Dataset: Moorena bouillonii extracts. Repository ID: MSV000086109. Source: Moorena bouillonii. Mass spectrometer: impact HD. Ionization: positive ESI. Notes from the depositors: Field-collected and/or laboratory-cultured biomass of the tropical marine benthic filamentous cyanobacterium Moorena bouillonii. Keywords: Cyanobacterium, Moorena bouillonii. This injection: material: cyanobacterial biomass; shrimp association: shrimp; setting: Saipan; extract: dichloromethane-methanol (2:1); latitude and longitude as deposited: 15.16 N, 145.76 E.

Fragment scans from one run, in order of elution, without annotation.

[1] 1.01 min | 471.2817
108.0528(0.024),
109.0727(0.031),
135.0559(0.037),
136.0512(0.449),
137.0545(0.041),
151.0528(0.119),
153.0796(0.127),
168.0810(1.000),
169.0847(0.100),
185.1089(0.564),
186.1130(0.055),
196.0248(0.023),
214.0361(0.046),
289.1788(0.021),
319.1897(0.025),
321.2076(0.381),
322.2108(0.088),
339.2214(0.076)

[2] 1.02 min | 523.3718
100.0822(0.015),
113.0322(0.116),
126.0653(0.022),
146.0955(0.014),
252.1782(0.044),
332.2115(0.020),
364.2367(0.023),
379.2883(0.032),
396.2689(0.339),
397.2710(0.077),
398.2756(0.021),
459.3168(0.078),
460.3214(0.033),
491.2510(0.015),
491.3445(0.132),
492.3483(0.040),
493.3388(0.013),
523.3723(1.000)

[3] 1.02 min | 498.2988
100.0820(0.022),
150.0654(0.025),
185.1087(0.026),
342.1607(0.033),
343.1892(0.115),
344.1949(0.163),
345.2005(0.205),
346.2018(0.030),
359.1839(0.044),
361.2019(0.705),
362.2022(0.141),
363.2050(0.021),
437.1934(0.037),
495.2782(0.146),
496.2849(0.106),
496.3419(0.070),
498.2986(1.000)

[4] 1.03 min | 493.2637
341.1737(0.102),
342.1783(0.022),
343.1905(1.000),
344.1938(0.227),
345.1975(0.037),
493.2650(0.106)

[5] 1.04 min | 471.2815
79.0223(0.028),
108.0539(0.022),
109.0738(0.024),
135.0561(0.025),
136.0513(0.551),
137.0546(0.047),
151.0528(0.151),
153.0793(0.094),
168.0808(1.000),
169.0851(0.123),
185.1091(0.539),
186.1127(0.046),
214.0368(0.028),
289.1790(0.025),
319.1935(0.035),
321.2068(0.380),
322.2103(0.087)

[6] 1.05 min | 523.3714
91.0233(0.014),
113.0321(0.083),
126.0646(0.031),
147.0945(0.017),
234.1668(0.023),
252.1800(0.035),
253.1877(0.015),
332.2145(0.016),
364.2402(0.026),
379.2872(0.035),
396.2697(0.353),
397.2751(0.089),
398.2806(0.016),
459.3186(0.090),
460.3186(0.052),
491.3417(0.126),
492.3471(0.032),
523.3721(1.000)

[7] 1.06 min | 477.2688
107.0589(0.006),
109.0732(0.005),
136.0509(0.018),
168.0813(0.052),
185.1095(0.024),
323.2216(0.012),
327.1585(0.019),
339.2172(0.006),
341.1753(0.009),
343.1905(0.105),
344.1920(0.019),
437.2318(0.006),
475.2521(0.032),
477.2690(1.000)

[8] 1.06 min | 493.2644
168.0805(0.036),
341.1745(0.057),
343.1905(1.000),
344.1936(0.212),
345.1975(0.027),
357.1703(0.044),
493.2633(0.312)

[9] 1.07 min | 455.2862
79.0218(0.121),
91.0235(0.064),
95.0192(0.060),
105.0417(0.030),
107.0569(0.040),
135.0562(0.058),
136.0513(0.212),
137.0554(0.025),
153.0800(0.064),
168.0808(1.000),
169.0845(0.104),
185.1087(0.198),
186.1115(0.021),
321.2066(0.184),
322.2089(0.042)

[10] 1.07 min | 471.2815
79.0220(0.051),
95.0189(0.030),
108.0537(0.030),
135.0551(0.050),
136.0514(0.401),
137.0532(0.045),
151.0525(0.115),
153.0791(0.110),
168.0811(1.000),
169.0838(0.139),
185.1090(0.512),
186.1128(0.060),
321.2078(0.267),
322.2106(0.037),
335.1865(0.084),
336.1870(0.027),
343.1905(0.027),
471.2795(0.034)

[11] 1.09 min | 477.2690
136.0508(0.008),
168.0804(0.022),
185.1093(0.015),
323.2236(0.006),
327.1590(0.015),
341.1750(0.011),
343.1905(0.122),
344.1926(0.026),
437.2357(0.006),
475.2542(0.045),
477.2685(1.000)

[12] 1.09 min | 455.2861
79.0218(0.148),
91.0238(0.067),
95.0194(0.073),
105.0415(0.046),
107.0573(0.042),
135.0562(0.069),
136.0511(0.241),
137.0550(0.028),
153.0799(0.051),
168.0809(1.000),
169.0843(0.099),
185.1091(0.216),
186.1116(0.030),
321.2069(0.184),
322.2110(0.045)

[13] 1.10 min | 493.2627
136.0523(0.057),
153.0785(0.021),
168.0806(0.121),
169.0808(0.022),
185.1086(0.049),
196.0232(0.030),
321.2062(0.020),
323.2332(0.021),
337.2021(0.024),
341.1720(0.028),
343.1913(0.459),
344.1902(0.035),
357.1708(0.238),
358.1728(0.046),
367.1658(0.028),
369.1766(0.051),
491.2432(0.029),
493.2643(1.000)

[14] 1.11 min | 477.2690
136.0510(0.013),
168.0812(0.022),
185.1084(0.017),
321.1573(0.010),
321.2085(0.006),
323.2235(0.006),
327.1575(0.015),
341.1751(0.012),
342.1794(0.007),
343.1903(0.106),
344.1944(0.023),
475.2535(0.043),
477.2686(1.000)

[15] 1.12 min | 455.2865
79.0216(0.133),
91.0239(0.061),
95.0194(0.081),
105.0415(0.036),
107.0569(0.048),
135.0554(0.069),
136.0513(0.236),
137.0558(0.027),
153.0803(0.045),
168.0806(1.000),
169.0838(0.085),
185.1089(0.218),
186.1133(0.025),
321.2074(0.184),
322.2091(0.044)

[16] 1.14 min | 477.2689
136.0509(0.013),
168.0810(0.029),
185.1087(0.013),
321.1567(0.013),
321.2072(0.007),
323.2222(0.011),
327.1571(0.019),
341.1754(0.010),
343.1907(0.106),
344.1941(0.029),
353.1844(0.009),
437.2324(0.005),
448.2595(0.005),
475.2527(0.046),
477.2684(1.000)

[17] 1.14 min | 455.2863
79.0217(0.154),
91.0237(0.073),
95.0195(0.072),
105.0415(0.044),
107.0583(0.050),
135.0553(0.072),
136.0515(0.234),
137.0560(0.026),
153.0796(0.057),
168.0808(1.000),
169.0843(0.089),
185.1087(0.211),
186.1124(0.024),
321.2074(0.172),
322.2107(0.045)

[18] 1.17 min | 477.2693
136.0514(0.089),
137.0729(0.009),
153.0793(0.029),
168.0807(0.195),
169.0838(0.010),
185.1091(0.138),
321.1559(0.028),
321.2102(0.027),
323.2236(0.130),
324.2251(0.011),
327.1586(0.024),
341.1748(0.014),
343.1906(0.100),
344.1967(0.019),
353.1842(0.024),
448.2600(0.011),
475.2545(0.061),
477.2686(1.000)

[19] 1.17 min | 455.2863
79.0218(0.160),
80.0267(0.026),
91.0241(0.137),
95.0192(0.053),
105.0419(0.069),
107.0562(0.041),
112.0102(0.021),
128.0439(0.026),
135.0560(0.085),
136.0518(0.295),
153.0796(0.037),
168.0810(1.000),
169.0840(0.097),
185.1083(0.244),
321.2068(0.207),
322.2059(0.021)

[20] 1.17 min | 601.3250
168.0862(0.006),
341.1772(0.010),
343.1911(0.152),
344.1905(0.024),
345.1838(0.007),
463.2125(0.010),
465.2360(0.087),
466.2332(0.027),
477.2733(0.008),
558.0154(0.014),
599.2317(0.012),
599.3062(0.047),
599.3766(0.008),
601.3250(1.000)

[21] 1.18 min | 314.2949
100.0828(0.279),
105.0415(0.047),
142.1353(1.000),
143.1386(0.093),
144.1421(0.021),
146.0941(0.039),
202.1619(0.865),
203.1678(0.070),
314.2942(0.148)

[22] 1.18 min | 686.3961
150.0677(0.033),
164.0857(0.744),
165.0885(0.081),
224.1487(0.062),
232.1187(0.034),
248.1130(0.057),
250.1295(0.469),
251.1321(0.085),
260.1151(0.102),
276.1115(0.075),
278.1262(1.000),
279.1298(0.193),
403.2158(0.033),
405.2318(0.486),
406.2363(0.161),
532.3355(0.169),
533.3391(0.053)

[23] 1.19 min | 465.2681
136.0515(0.013),
168.0807(0.014),
185.1096(0.011),
329.1738(0.101),
330.1791(0.024),
343.1904(0.205),
344.1941(0.039),
463.2520(0.011),
465.2677(1.000)

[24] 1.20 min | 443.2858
136.0511(0.527),
137.0546(0.062),
153.0792(0.115),
168.0809(1.000),
169.0842(0.104),
185.1090(0.529),
186.1126(0.059),
289.1790(0.025),
307.1910(0.245),
308.1939(0.051),
321.2071(0.245),
322.2106(0.065)

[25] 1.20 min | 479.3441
136.0510(0.518),
137.0550(0.047),
153.0794(0.116),
168.0809(1.000),
169.0840(0.117),
185.1091(0.663),
186.1131(0.083),
291.1971(0.026),
321.1575(0.042),
321.2062(0.046),
323.2226(0.649),
324.2253(0.120),
325.2298(0.044),
341.2343(0.113),
343.1922(0.026),
353.1858(0.030),
448.2685(0.028),
477.2682(0.133)

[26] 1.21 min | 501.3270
100.0819(0.007),
136.0496(0.010),
168.0800(0.010),
214.0394(0.009),
343.1902(0.014),
345.2060(0.096),
346.2087(0.016),
347.1804(0.005),
361.2034(0.016),
363.2186(0.112),
364.2250(0.022),
432.3073(0.006),
498.3005(0.008),
499.3107(0.094),
501.3265(1.000)

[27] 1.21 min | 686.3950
99.0146(0.101),
150.0681(0.242),
164.0858(0.726),
165.0900(0.076),
224.1485(0.064),
248.1128(0.083),
250.1295(0.551),
251.1338(0.074),
260.1146(0.097),
276.1105(0.499),
277.1134(0.068),
278.1266(1.000),
279.1297(0.153),
403.2170(0.128),
404.2208(0.041),
405.2320(0.502),
406.2353(0.110),
532.3371(0.135)

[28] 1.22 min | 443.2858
108.0524(0.021),
136.0512(0.576),
137.0549(0.057),
153.0798(0.129),
168.0810(1.000),
169.0844(0.105),
185.1091(0.472),
186.1124(0.057),
289.1796(0.025),
307.1908(0.230),
308.1938(0.044),
321.2071(0.188),
322.2100(0.037)

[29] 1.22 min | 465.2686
168.0793(0.007),
329.1739(0.132),
330.1766(0.027),
341.1750(0.005),
343.1902(0.172),
344.1943(0.034),
463.2520(0.013),
465.2681(1.000)

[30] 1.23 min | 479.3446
109.0737(0.028),
111.0899(0.024),
136.0514(0.531),
137.0538(0.066),
153.0801(0.156),
168.0808(1.000),
169.0842(0.127),
185.1088(0.785),
186.1122(0.083),
291.1951(0.035),
321.2090(0.031),
323.2224(0.729),
324.2260(0.170),
325.2309(0.022),
341.2328(0.077),
345.2029(0.023),
477.2670(0.029)

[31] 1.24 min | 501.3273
343.1905(0.014),
344.1911(0.006),
345.2056(0.157),
346.2107(0.033),
361.2008(0.007),
363.2182(0.049),
364.2221(0.008),
432.3033(0.011),
498.3006(0.011),
499.3085(0.077),
501.3264(1.000)

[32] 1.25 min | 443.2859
108.0527(0.028),
136.0514(0.579),
137.0548(0.057),
153.0799(0.119),
168.0811(1.000),
169.0844(0.108),
185.1090(0.486),
186.1120(0.054),
289.1784(0.024),
307.1910(0.228),
308.1947(0.037),
321.2072(0.198),
322.2103(0.047)

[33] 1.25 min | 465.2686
329.1739(0.120),
330.1770(0.022),
343.1898(0.147),
344.1926(0.034),
462.3079(0.006),
463.2520(0.011),
465.2681(1.000)

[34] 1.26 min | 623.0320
289.9312(0.046),
331.9446(0.077),
351.9516(0.063),
353.9474(0.035),
373.9573(0.033),
393.9638(0.169),
413.9709(0.104),
415.9669(0.093),
455.9830(0.142),
457.9798(0.044),
475.9902(0.157),
477.9852(0.284),
540.0042(0.773),
541.0063(0.086),
558.0145(0.254),
623.0315(1.000)

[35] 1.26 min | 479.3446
70.0315(0.022),
136.0511(0.598),
137.0556(0.062),
139.0884(0.044),
153.0791(0.166),
168.0808(1.000),
169.0840(0.111),
185.1095(0.750),
186.1120(0.087),
291.1936(0.035),
321.2054(0.033),
323.2227(0.761),
324.2274(0.164),
325.2301(0.020),
341.2351(0.072),
342.2378(0.023),
477.2643(0.024)

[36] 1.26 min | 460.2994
136.0506(0.067),
153.0769(0.008),
168.0809(0.103),
169.0819(0.009),
185.1099(0.047),
186.1118(0.011),
307.1920(0.029),
321.2062(0.032),
322.2121(0.010),
323.2209(0.008),
329.1752(0.055),
339.2118(0.006),
341.1787(0.009),
342.1736(0.006),
343.1915(0.095),
428.2661(0.009),
457.3378(0.011),
460.2986(1.000)

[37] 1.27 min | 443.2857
136.0511(0.566),
137.0548(0.059),
153.0795(0.129),
168.0808(1.000),
169.0837(0.114),
185.1090(0.485),
186.1125(0.043),
275.1632(0.021),
289.1795(0.022),
307.1907(0.250),
308.1940(0.049),
321.2066(0.192),
322.2097(0.036)

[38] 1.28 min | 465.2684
168.0806(0.007),
329.1745(0.124),
330.1771(0.025),
343.1902(0.166),
344.1943(0.037),
462.3058(0.006),
463.2543(0.011),
465.2681(1.000)

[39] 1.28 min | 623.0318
289.9319(0.041),
331.9448(0.073),
351.9520(0.058),
393.9640(0.149),
413.9721(0.100),
415.9659(0.099),
455.9831(0.125),
457.9791(0.043),
475.9904(0.138),
477.9858(0.278),
540.0038(0.740),
541.0069(0.085),
558.0153(0.241),
623.0317(1.000)

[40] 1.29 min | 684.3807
99.0148(0.219),
150.0685(0.666),
151.0718(0.063),
224.1483(0.036),
248.1140(0.142),
249.1169(0.022),
276.1105(1.000),
277.1143(0.180),
278.1181(0.022),
403.2160(0.216),
404.2202(0.059),
530.3202(0.031)

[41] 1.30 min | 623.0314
269.9246(0.038),
289.9315(0.056),
290.9161(0.037),
331.9447(0.097),
351.9517(0.081),
373.9566(0.043),
393.9639(0.204),
395.9603(0.037),
413.9716(0.123),
415.9671(0.111),
455.9831(0.169),
457.9794(0.056),
475.9896(0.187),
477.9854(0.321),
540.0038(0.871),
541.0067(0.090),
558.0147(0.273),
623.0315(1.000)

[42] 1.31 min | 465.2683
168.0806(0.008),
185.1097(0.008),
329.1743(0.146),
330.1772(0.024),
341.1751(0.006),
343.1901(0.120),
344.1928(0.032),
462.3072(0.007),
463.2539(0.016),
465.2682(1.000)

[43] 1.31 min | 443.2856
95.0557(0.024),
136.0510(0.581),
137.0545(0.048),
153.0800(0.104),
168.0808(1.000),
169.0837(0.100),
185.1090(0.474),
186.1113(0.046),
307.1908(0.254),
308.1946(0.040),
321.2069(0.142),
322.2118(0.031),
441.2662(0.029)

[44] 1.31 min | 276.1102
79.0222(0.046),
81.0369(0.048),
91.0239(0.125),
93.0394(0.046),
95.0569(0.064),
99.0149(0.998),
105.0415(0.187),
117.0429(0.060),
119.0217(0.055),
119.0584(0.102),
131.0602(0.086),
133.0752(0.055),
135.0457(0.056),
137.0343(0.414),
145.0782(0.044),
147.0950(0.053),
150.0687(1.000),
151.0712(0.090)

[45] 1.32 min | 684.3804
99.0147(0.197),
150.0684(0.611),
151.0717(0.057),
156.0797(0.020),
164.0857(0.032),
201.0508(0.025),
224.1488(0.039),
248.1140(0.192),
249.1165(0.034),
276.1105(1.000),
277.1139(0.164),
403.2163(0.232),
404.2196(0.053),
530.3199(0.046),
623.1327(0.029)

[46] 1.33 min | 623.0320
269.9242(0.043),
289.9314(0.053),
331.9445(0.119),
351.9516(0.078),
353.9471(0.049),
373.9566(0.041),
393.9646(0.219),
413.9718(0.139),
415.9667(0.143),
455.9834(0.188),
457.9800(0.060),
475.9912(0.218),
477.9858(0.378),
478.9873(0.042),
540.0041(0.919),
541.0049(0.106),
558.0151(0.308),
623.0317(1.000)

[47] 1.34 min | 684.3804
99.0148(0.171),
121.0746(0.021),
150.0683(0.531),
151.0716(0.059),
156.0788(0.028),
164.0856(0.070),
184.0235(0.024),
201.0514(0.035),
224.1484(0.036),
248.1137(0.298),
249.1178(0.042),
276.1103(1.000),
277.1138(0.164),
403.2164(0.307),
404.2197(0.072),
530.3195(0.083),
531.3220(0.029),
623.1332(0.032)

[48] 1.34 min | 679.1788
121.0750(0.290),
150.0689(0.582),
157.0558(0.184),
184.0231(0.339),
201.0509(0.576),
248.1135(0.322),
276.1101(1.000),
357.0942(0.193),
383.0762(0.285),
385.0916(0.156),
393.0740(0.189),
401.0885(0.286),
403.2164(0.298),
585.1576(0.365),
587.1559(0.171),
621.1354(0.575),
622.1381(0.154),
623.1336(0.339)

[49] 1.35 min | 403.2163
99.0147(0.420),
100.0186(0.033),
105.0396(0.048),
115.9343(0.050),
116.9380(0.036),
121.0385(0.030),
133.9458(0.034),
142.0607(0.036),
150.0680(1.000),
151.0721(0.081),
164.0856(0.654),
165.0905(0.101),
248.1143(0.340),
249.1151(0.030),
276.1101(0.203),
277.1163(0.031),
400.2778(0.065),
401.2829(0.064)

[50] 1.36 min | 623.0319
269.9245(0.037),
289.9324(0.058),
291.9270(0.037),
331.9448(0.108),
351.9516(0.073),
373.9566(0.040),
393.9638(0.198),
395.9603(0.041),
413.9704(0.115),
415.9664(0.109),
455.9834(0.161),
457.9784(0.054),
475.9893(0.186),
477.9861(0.319),
540.0040(0.811),
541.0067(0.096),
558.0147(0.275),
623.0317(1.000)

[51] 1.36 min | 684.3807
99.0145(0.111),
128.0817(0.022),
150.0683(0.352),
151.0720(0.036),
156.0800(0.049),
164.0855(0.135),
224.1481(0.039),
248.1136(0.510),
249.1165(0.079),
276.1104(1.000),
277.1136(0.178),
403.2163(0.434),
404.2192(0.109),
530.3193(0.169),
531.3224(0.052),
623.1354(0.024)

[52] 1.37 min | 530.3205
99.0150(0.075),
121.0382(0.027),
128.0821(0.032),
150.0684(0.226),
151.0703(0.026),
164.0849(0.428),
165.0894(0.042),
190.0686(0.031),
224.1477(0.072),
248.1141(1.000),
249.1169(0.152),
276.1101(0.626),
277.1152(0.063),
343.1867(0.048),
403.2162(0.164),
404.2203(0.047),
495.2783(0.030),
530.3210(0.031)

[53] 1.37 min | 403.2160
99.0144(0.144),
115.9316(0.029),
116.9368(0.025),
121.0384(0.052),
133.9456(0.065),
150.0678(0.570),
151.0735(0.027),
164.0851(1.000),
164.9635(0.028),
165.0908(0.082),
190.0668(0.026),
248.1145(0.517),
249.1178(0.097),
276.1076(0.111),
307.1229(0.034),
327.1718(0.027),
400.2748(0.089),
401.2781(0.051)

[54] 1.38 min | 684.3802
99.0149(0.070),
128.0812(0.030),
150.0683(0.195),
156.0799(0.059),
164.0857(0.202),
201.0514(0.027),
224.1480(0.033),
248.1136(0.754),
249.1169(0.116),
276.1104(1.000),
277.1136(0.174),
278.1152(0.024),
403.2164(0.491),
404.2192(0.122),
446.2962(0.024),
530.3197(0.196),
531.3226(0.069),
623.1324(0.026)

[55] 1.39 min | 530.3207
99.0139(0.022),
121.0394(0.030),
150.0682(0.060),
156.0786(0.048),
164.0856(0.506),
165.0881(0.064),
190.0669(0.022),
224.1475(0.042),
248.1137(1.000),
249.1167(0.148),
276.1103(0.607),
277.1118(0.089),
343.1915(0.051),
395.1624(0.024),
403.2170(0.186),
404.2179(0.044),
495.2786(0.043),
530.3162(0.034)

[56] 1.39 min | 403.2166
99.0154(0.147),
115.9333(0.061),
121.0393(0.085),
150.0684(0.249),
162.0702(0.035),
164.0853(1.000),
164.9627(0.028),
165.0884(0.130),
190.0671(0.034),
248.1132(0.424),
249.1165(0.078),
276.1104(0.092),
307.1244(0.032),
309.1610(0.035),
325.1363(0.023),
327.1757(0.032),
400.2774(0.039),
401.2803(0.047)

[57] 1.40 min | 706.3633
431.2373(0.023),
607.1381(0.050),
608.1407(0.026),
609.1385(0.102),
610.1428(0.039),
622.3384(0.117),
623.3406(0.045),
644.0134(0.023),
645.1135(0.023),
646.1224(0.017),
647.1068(0.016),
665.1825(0.021),
666.1888(0.017),
667.1834(0.033),
668.1902(0.023),
703.1600(0.032),
704.1684(0.020),
706.3625(1.000)

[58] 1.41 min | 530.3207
99.0149(0.024),
121.0381(0.033),
128.0813(0.040),
150.0683(0.031),
156.0797(0.042),
164.0854(0.562),
165.0895(0.051),
190.0663(0.036),
224.1499(0.032),
248.1135(1.000),
249.1180(0.153),
276.1106(0.534),
277.1140(0.108),
343.1904(0.073),
403.2159(0.160),
404.2187(0.064),
495.2786(0.056),
530.3210(0.051)

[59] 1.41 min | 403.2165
99.0142(0.051),
105.0406(0.028),
115.9353(0.037),
121.0393(0.063),
133.9449(0.027),
150.0676(0.069),
164.0861(1.000),
164.9641(0.030),
165.0880(0.158),
190.0679(0.067),
248.1130(0.472),
249.1146(0.087),
276.1112(0.086),
309.1628(0.057),
325.1362(0.062),
327.1712(0.044),
400.2754(0.074),
401.2777(0.032)

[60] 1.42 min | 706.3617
273.0919(0.010),
431.2416(0.021),
607.1392(0.035),
608.1401(0.011),
609.1381(0.050),
610.1401(0.021),
611.1387(0.011),
622.3389(0.123),
623.3455(0.043),
624.3466(0.011),
644.0139(0.012),
645.1164(0.018),
665.1849(0.010),
667.1846(0.034),
668.1851(0.012),
703.1627(0.015),
704.1641(0.011),
706.3624(1.000)

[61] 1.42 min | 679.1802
121.0751(0.126),
156.0788(0.070),
157.0553(0.096),
164.0856(0.303),
184.0228(0.148),
201.0505(0.215),
248.1137(0.876),
276.1103(1.000),
357.0935(0.092),
383.0783(0.101),
385.0919(0.088),
401.0895(0.148),
403.2169(0.524),
530.3206(0.233),
585.1565(0.142),
587.1635(0.078),
621.1358(0.224),
623.1372(0.163)

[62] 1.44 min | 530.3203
121.0392(0.029),
128.0817(0.020),
156.0785(0.023),
164.0854(0.504),
165.0891(0.062),
224.1482(0.028),
248.1135(1.000),
249.1167(0.149),
276.1104(0.472),
277.1129(0.061),
343.1898(0.076),
403.2165(0.177),
404.2201(0.030),
495.2794(0.047),
530.3217(0.034)

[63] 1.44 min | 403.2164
109.0724(0.032),
115.9341(0.083),
121.0380(0.038),
132.0562(0.029),
164.0856(1.000),
165.0896(0.115),
190.0668(0.043),
248.1133(0.485),
249.1162(0.123),
276.1073(0.062),
291.1500(0.024),
307.1238(0.052),
309.1628(0.054),
325.1352(0.091),
327.1748(0.065),
328.1768(0.026),
400.2773(0.061),
401.2773(0.073)

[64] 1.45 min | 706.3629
273.0905(0.009),
431.2452(0.032),
458.2139(0.010),
500.2656(0.012),
607.1486(0.013),
608.1418(0.008),
609.1379(0.023),
610.1536(0.010),
611.1339(0.007),
622.3392(0.143),
623.3418(0.038),
624.3425(0.017),
644.0111(0.032),
667.1966(0.022),
668.1999(0.014),
669.1965(0.009),
703.1597(0.014),
706.3622(1.000)

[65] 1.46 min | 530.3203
105.0400(0.024),
121.0368(0.034),
164.0854(0.594),
165.0888(0.052),
190.0686(0.024),
224.1480(0.039),
248.1137(1.000),
249.1173(0.173),
276.1102(0.492),
277.1132(0.053),
278.1191(0.026),
343.1922(0.089),
395.1627(0.023),
403.2147(0.169),
404.2239(0.050),
495.2799(0.057),
496.2727(0.021),
530.3250(0.023)

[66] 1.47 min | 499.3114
343.1918(0.025),
344.1937(0.007),
345.2061(0.202),
346.2099(0.040),
359.1908(0.010),
361.2018(0.062),
362.2036(0.012),
363.2179(0.021),
364.2182(0.007),
497.2964(0.102),
499.3110(1.000)

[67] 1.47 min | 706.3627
109.0716(0.014),
277.1384(0.010),
296.0993(0.013),
417.2247(0.012),
431.2401(0.022),
500.2726(0.014),
602.0212(0.015),
609.1404(0.014),
622.3412(0.107),
623.3455(0.043),
624.3420(0.015),
644.0104(0.046),
645.0070(0.014),
665.1849(0.010),
667.2087(0.016),
669.1996(0.014),
703.1614(0.010),
706.3625(1.000)

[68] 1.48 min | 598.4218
70.0304(0.031),
105.0419(0.070),
106.0446(0.025),
160.0889(0.026),
202.1065(0.073),
203.1057(0.020),
325.1404(0.041),
349.1774(0.016),
410.1439(0.062),
411.1529(0.025),
471.3214(0.261),
472.3213(0.078),
566.3266(0.018),
584.2347(0.066),
584.7403(0.051),
585.2484(0.023),
596.4120(0.021),
598.4211(1.000)

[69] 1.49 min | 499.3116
343.1918(0.018),
344.1958(0.010),
345.2061(0.203),
346.2087(0.044),
347.2124(0.008),
359.1877(0.006),
361.2026(0.102),
362.2057(0.024),
363.2169(0.012),
497.2946(0.062),
499.3114(1.000)

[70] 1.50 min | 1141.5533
295.1658(0.030),
321.1811(0.032),
349.1775(0.047),
446.2379(0.024),
668.3245(0.030),
696.3154(0.026),
765.3741(0.087),
766.3782(0.034),
793.3683(0.097),
794.3777(0.039),
890.4257(0.031),
1016.5054(0.043),
1044.5007(0.050),
1045.5034(0.033),
1113.5581(0.291),
1114.5610(0.210),
1115.5649(0.071),
1141.5526(1.000)

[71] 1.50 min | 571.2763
70.0315(0.184),
172.0916(0.306),
173.0945(0.066),
224.1235(0.139),
252.1191(0.161),
317.1191(0.136),
321.1827(1.000),
322.1857(0.226),
349.1782(0.814),
350.1806(0.207),
383.1829(0.128),
383.6835(0.083),
395.1652(0.109),
418.2395(0.402),
419.2408(0.119),
446.2345(0.150),
497.2154(0.173),
514.2437(0.114)

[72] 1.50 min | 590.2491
402.1593(0.136),
402.6616(0.054),
403.1628(0.025),
485.1771(0.031),
527.7136(0.032),
528.2166(0.028),
532.7198(0.025),
533.2208(0.027),
534.2142(0.026),
567.2485(0.029),
567.7470(0.039),
569.2651(0.025),
576.2508(0.554),
576.7523(0.428),
577.2532(0.105),
577.7595(0.052),
578.2461(0.023),
590.2482(1.000)

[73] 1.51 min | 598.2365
70.0299(0.068),
321.1819(0.154),
325.1375(0.070),
349.0857(0.061),
349.1776(0.056),
367.0985(0.054),
409.1447(0.058),
410.1431(0.640),
411.1450(0.117),
471.3182(0.169),
535.7133(0.052),
536.2091(0.082),
583.2374(0.085),
584.2374(1.000),
584.7377(0.640),
585.2421(0.366),
585.7416(0.086),
598.2366(0.260)

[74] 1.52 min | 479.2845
109.0734(0.011),
127.0845(0.007),
136.0513(0.065),
153.0794(0.019),
168.0807(0.135),
169.0832(0.013),
185.1089(0.096),
186.1134(0.009),
323.2224(0.070),
324.2260(0.011),
339.2177(0.039),
340.2230(0.007),
341.2325(0.006),
343.1908(0.218),
344.1939(0.050),
477.2711(0.012),
479.2844(1.000)
